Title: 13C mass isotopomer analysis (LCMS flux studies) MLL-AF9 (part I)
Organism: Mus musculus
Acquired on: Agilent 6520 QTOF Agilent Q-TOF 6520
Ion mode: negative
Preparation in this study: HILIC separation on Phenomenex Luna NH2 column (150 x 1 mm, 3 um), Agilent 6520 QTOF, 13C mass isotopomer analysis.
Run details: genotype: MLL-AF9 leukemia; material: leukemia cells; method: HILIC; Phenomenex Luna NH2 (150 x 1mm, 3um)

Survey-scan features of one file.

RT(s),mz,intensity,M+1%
788,244.012,2.6e3,-
788,319.092,1.4e3,-
789,150.058,4.9e3,-
789,359.044,4.3e3,17
789,335.053,1.5e3,-
790,522.064,2.2e3,-
790,905.623,1.9e3,60
790,188.000,1.9e3,-
791,786.528,3.9e3,-
792,131.042,1.7e3,-
793,225.985,4.9e3,-
793,205.005,2.6e3,-
794,227.985,2.3e3,-
794,637.238,1.2e3,-
795,221.968,4.1e3,-
796,277.927,1.4e3,-
798,576.497,2.8e3,49
798,347.090,2.4e3,-
798,317.093,1.6e3,-
799,574.496,5.0e3,-
799,399.051,1.9e3,-
799,578.506,1.5e3,54
799,389.122,1.5e3,-
800,635.228,3.6e3,-
800,637.223,1.9e3,50
801,332.917,2.1e3,23
801,505.067,1.7e3,-
801,390.128,1.4e3,-
801,209.081,1.3e3,-
801,401.044,1.2e3,-
802,579.065,1.7e3,-
803,575.499,2.2e3,-
803,248.044,1.5e3,-
804,160.841,2.8e3,-
804,260.920,2.6e3,-
804,248.047,1.3e3,-
805,576.030,3.9e3,42
805,662.101,3.1e3,54
805,329.089,1.9e3,-
806,544.067,4.9e3,-
806,543.064,4.4e3,-
806,327.030,2.7e3,-
806,157.123,2.4e3,-
806,698.077,1.7e3,48
806,328.044,1.4e3,-
807,249.031,4.8e3,-
807,720.059,3.7e3,41
807,470.251,2.5e3,-
807,579.055,1.8e3,-
807,698.083,1.6e3,-
807,423.095,1.5e3,-
807,326.039,1.4e3,-
807,389.124,1.4e3,-
808,330.081,1.8e3,-
808,547.095,1.4e3,-
808,288.067,1.3e3,-
808,415.175,1.3e3,-
808,177.025,1.3e3,-
809,545.062,4.0e3,34
809,345.089,3.9e3,-
809,487.099,2.2e3,-
809,376.120,1.9e3,-
809,428.024,1.8e3,-
809,271.156,1.8e3,-
809,260.023,1.4e3,-
810,473.082,5.3e3,21
810,274.051,3.1e3,-
810,306.075,2.8e3,-
810,367.242,2.1e3,31
810,276.048,1.4e3,-
810,445.132,1.3e3,-
811,1051.529,1.6e3,75
811,317.098,1.5e3,-
812,389.119,1.5e3,-
813,271.101,2.4e3,-
814,465.142,1.8e3,-
814,356.993,1.6e3,-
814,515.151,1.2e3,-
815,579.069,1.3e3,-
817,174.954,2.5e3,-
817,214.913,2.5e3,-
817,647.464,1.4e3,-
819,136.936,3.2e3,-
820,313.907,2.4e3,-
820,787.531,2.0e3,36
821,270.940,1.7e3,-
821,406.155,1.2e3,-
822,396.867,1.3e3,-
823,465.147,1.7e3,-
825,259.920,4.9e3,-
826,579.076,1.3e3,-
828,314.905,4.3e3,-
828,234.922,3.7e3,-
829,260.918,3.6e3,-
831,173.957,2.3e3,-
831,694.893,1.7e3,83
831,364.890,1.4e3,-
832,331.918,2.4e3,-
833,332.915,3.9e3,-
833,378.132,3.1e3,34
833,292.890,2.3e3,-
834,235.180,1.4e3,-
834,488.266,1.3e3,-
834,712.881,1.3e3,70
834,155.946,1.2e3,-
835,320.090,1.3e3,-
836,253.047,2.0e3,-
836,128.898,1.7e3,-
837,174.989,2.1e3,-
837,932.449,1.3e3,-
838,233.924,3.2e3,-
838,311.910,2.7e3,-
838,335.901,2.3e3,-
838,196.902,2.0e3,-
838,580.256,1.4e3,-
839,310.901,1.5e3,-
839,372.133,1.2e3,-
840,126.903,1.6e3,-
840,472.246,1.6e3,-
841,635.235,4.1e3,-
841,161.841,3.7e3,-
841,337.898,2.5e3,-
841,209.934,1.7e3,-
841,513.292,1.5e3,-
841,932.945,1.4e3,-
842,288.909,3.3e3,-
842,148.862,2.9e3,-
843,618.233,5.2e3,30
843,343.091,3.0e3,-
843,380.904,1.7e3,-
843,1086.029,1.5e3,-
843,130.890,1.2e3,-
844,338.896,2.0e3,-
845,672.221,2.6e3,-
845,198.953,2.1e3,-
845,429.054,1.6e3,-
845,164.835,1.3e3,-
846,637.231,1.8e3,-
846,652.211,1.5e3,-
846,440.870,1.4e3,-
846,911.461,1.4e3,-
847,904.969,4.1e3,22
847,329.922,2.0e3,-
848,1086.531,1.9e3,89
849,276.931,3.6e3,-
849,311.908,2.4e3,-
849,163.838,1.5e3,-
850,617.238,3.8e3,-
850,159.844,3.4e3,-
850,270.938,2.4e3,-
850,444.235,1.5e3,-
851,195.032,2.3e3,-
852,670.222,3.5e3,-
852,431.176,1.5e3,-
852,527.281,1.3e3,-
852,458.219,1.2e3,-
853,518.977,1.8e3,-
853,448.061,1.2e3,-
854,327.037,2.6e3,-
854,311.095,2.4e3,-
854,635.345,1.2e3,-
855,271.103,5.0e3,-
855,329.092,2.4e3,-
855,503.269,2.2e3,-
855,522.110,1.7e3,-
856,388.131,2.7e3,-
856,271.153,2.3e3,-
856,501.263,1.9e3,-
856,261.056,1.9e3,-
856,472.247,1.7e3,-
857,171.076,5.0e3,-
857,389.121,1.8e3,-
857,489.270,1.6e3,-
858,423.093,1.5e3,-
858,276.048,1.4e3,-
858,372.136,1.4e3,-
858,122.985,1.3e3,-
858,621.327,1.3e3,-
858,333.107,1.2e3,-
859,258.038,5.4e3,-
859,260.088,1.6e3,-
859,489.273,1.6e3,-
859,326.036,1.4e3,-
860,331.103,2.8e3,-
860,171.007,2.3e3,-
860,347.092,2.0e3,-
860,317.096,1.6e3,-
860,595.316,1.5e3,42
861,78.959,2.9e3,-
861,271.156,1.8e3,-
861,316.065,1.5e3,-
862,327.033,2.7e3,-
862,515.280,1.9e3,-
862,640.281,1.6e3,-
863,486.248,1.5e3,-
863,194.955,1.5e3,-
864,644.314,5.2e3,64
864,371.243,3.6e3,28
864,162.838,2.8e3,-
864,336.895,2.1e3,-
865,630.299,2.6e3,53
865,329.926,1.8e3,-
865,250.057,1.5e3,-
865,517.267,1.4e3,-
865,502.250,1.3e3,-
866,119.035,3.1e3,-
866,357.228,2.3e3,-
866,762.849,2.3e3,94
866,519.263,1.2e3,-
867,435.252,2.2e3,-
867,471.287,1.9e3,-
867,390.130,1.5e3,-
867,997.012,1.3e3,-
868,343.210,5.2e3,-
868,431.227,4.0e3,-
868,320.090,2.4e3,-
868,727.280,2.2e3,-
868,930.408,1.9e3,63
868,529.286,1.6e3,-
868,621.293,1.4e3,-
868,152.994,1.4e3,-
869,329.196,2.3e3,-
869,689.313,1.6e3,66
869,472.238,1.5e3,-
870,776.379,2.2e3,47
870,919.421,1.7e3,48
870,381.208,1.5e3,-
870,603.283,1.4e3,53
871,859.369,2.8e3,44
871,473.237,2.5e3,-
871,716.323,1.9e3,-
871,403.193,1.4e3,-
871,474.232,1.3e3,-
871,652.201,1.2e3,-
872,315.180,4.5e3,27
872,702.340,4.0e3,37
872,913.393,2.6e3,62
872,673.090,2.4e3,-
872,143.104,2.0e3,-
872,386.015,1.9e3,-
872,167.044,1.6e3,-
872,511.132,1.3e3,-
873,796.227,3.6e3,39
873,640.139,3.4e3,25
873,153.065,3.3e3,-
873,185.056,2.7e3,-
873,99.055,1.8e3,-
873,338.971,1.2e3,-
874,160.006,5.4e3,-
874,155.081,4.6e3,-
874,145.060,3.8e3,-
874,311.090,3.7e3,-
874,184.107,3.4e3,-
874,197.055,3.2e3,-
874,179.044,2.6e3,-
874,141.066,2.2e3,-
874,199.072,2.1e3,-
874,980.163,1.9e3,36
874,216.099,1.6e3,-
874,714.333,1.6e3,64
874,171.081,1.6e3,-
874,730.361,1.3e3,-
874,345.187,1.3e3,-
875,210.086,5.3e3,-
875,242.077,4.0e3,-
875,958.189,2.0e3,46
875,657.122,1.9e3,34
875,613.159,1.4e3,-
875,112.039,1.2e3,-
876,127.050,2.5e3,-
876,181.060,2.2e3,-
876,262.085,1.7e3,-
876,526.164,1.5e3,-
876,129.037,1.4e3,-
876,410.047,1.3e3,-
876,507.159,1.2e3,-
876,723.339,1.2e3,-
877,344.180,1.7e3,-
877,432.181,1.3e3,-
877,388.013,1.2e3,-
877,469.076,1.2e3,-
878,643.292,4.2e3,42
878,461.179,1.4e3,-
878,144.051,1.3e3,-
878,844.287,1.3e3,-
879,682.301,1.5e3,82
880,585.252,3.2e3,32
880,418.170,1.7e3,-
880,401.194,1.6e3,-
880,327.029,1.4e3,-
880,325.167,1.3e3,-
880,1114.058,1.3e3,144
881,635.233,2.6e3,-
881,486.245,1.6e3,-
881,330.164,1.5e3,-
882,1085.551,3.6e3,100
882,243.097,3.4e3,-
882,320.080,2.7e3,-
882,459.216,1.8e3,-
882,346.159,1.7e3,-
882,458.224,1.6e3,-
882,606.278,1.6e3,52
882,342.165,1.6e3,-
882,672.229,1.5e3,-
882,316.148,1.4e3,-
882,179.047,1.3e3,-
882,114.055,1.2e3,-
883,227.102,2.7e3,-
883,302.136,2.5e3,-
883,543.244,2.1e3,-
883,660.136,1.4e3,-
883,333.122,1.3e3,-
884,376.129,3.0e3,32
884,567.294,2.8e3,-
884,240.097,2.5e3,-
884,568.300,2.5e3,58
884,275.096,1.9e3,-
884,472.228,1.4e3,-
884,502.240,1.4e3,-
884,171.137,1.3e3,-
884,486.237,1.3e3,-
885,251.059,4.5e3,-
885,760.296,1.8e3,-
885,145.094,1.7e3,-
886,332.140,2.0e3,-
886,406.155,1.7e3,-
886,285.098,1.5e3,-
886,196.109,1.3e3,-
886,766.328,1.2e3,-
887,288.117,1.9e3,-
888,319.082,5.4e3,-
888,249.035,4.7e3,-
888,392.142,2.7e3,41
888,157.122,2.3e3,-
889,134.893,3.7e3,16
890,521.109,3.8e3,-
890,520.111,2.5e3,-
890,287.125,1.3e3,-
891,304.062,1.6e3,-
891,431.177,1.5e3,-
891,342.134,1.3e3,-
891,460.223,1.3e3,-
892,360.141,1.6e3,-
892,390.133,1.5e3,-
893,358.129,3.1e3,-
893,372.139,2.9e3,-
893,235.180,1.5e3,-
893,788.332,1.3e3,62
893,527.273,1.2e3,-
894,255.232,3.5e3,-
894,376.136,2.7e3,-
894,635.238,2.4e3,-
894,224.023,2.2e3,-
894,333.107,1.6e3,-
894,225.045,1.6e3,-
894,513.289,1.5e3,-
894,263.003,1.4e3,-
894,423.096,1.3e3,-
895,171.040,4.9e3,-
895,325.032,4.3e3,-
895,227.092,4.3e3,-
895,345.089,3.5e3,-
895,185.057,2.4e3,-
895,332.113,2.4e3,-
895,289.096,2.3e3,-
895,317.103,1.7e3,-
895,517.263,1.6e3,-
895,647.464,1.5e3,-
895,444.234,1.3e3,-
896,260.918,2.9e3,-
896,157.085,2.3e3,-
896,279.097,2.1e3,-
896,727.270,1.9e3,-
896,148.862,1.7e3,-
896,380.904,1.5e3,-
896,472.246,1.5e3,-
896,522.113,1.4e3,-
896,679.151,1.2e3,-
896,482.158,1.2e3,-
897,315.042,3.4e3,-
897,399.049,3.2e3,-
897,331.918,2.2e3,-
897,330.077,1.9e3,-
897,372.134,1.7e3,-
897,129.091,1.7e3,-
897,329.921,1.6e3,-
897,210.930,1.6e3,-
897,360.135,1.4e3,-
897,407.149,1.2e3,-
897,316.054,1.2e3,-
898,331.105,2.5e3,-
898,271.155,2.1e3,-
898,314.904,1.9e3,-
898,243.156,1.9e3,-
898,465.151,1.7e3,-
898,486.244,1.6e3,-
898,277.092,1.6e3,-
899,329.032,5.3e3,-
899,388.130,2.3e3,-
899,302.098,1.9e3,-
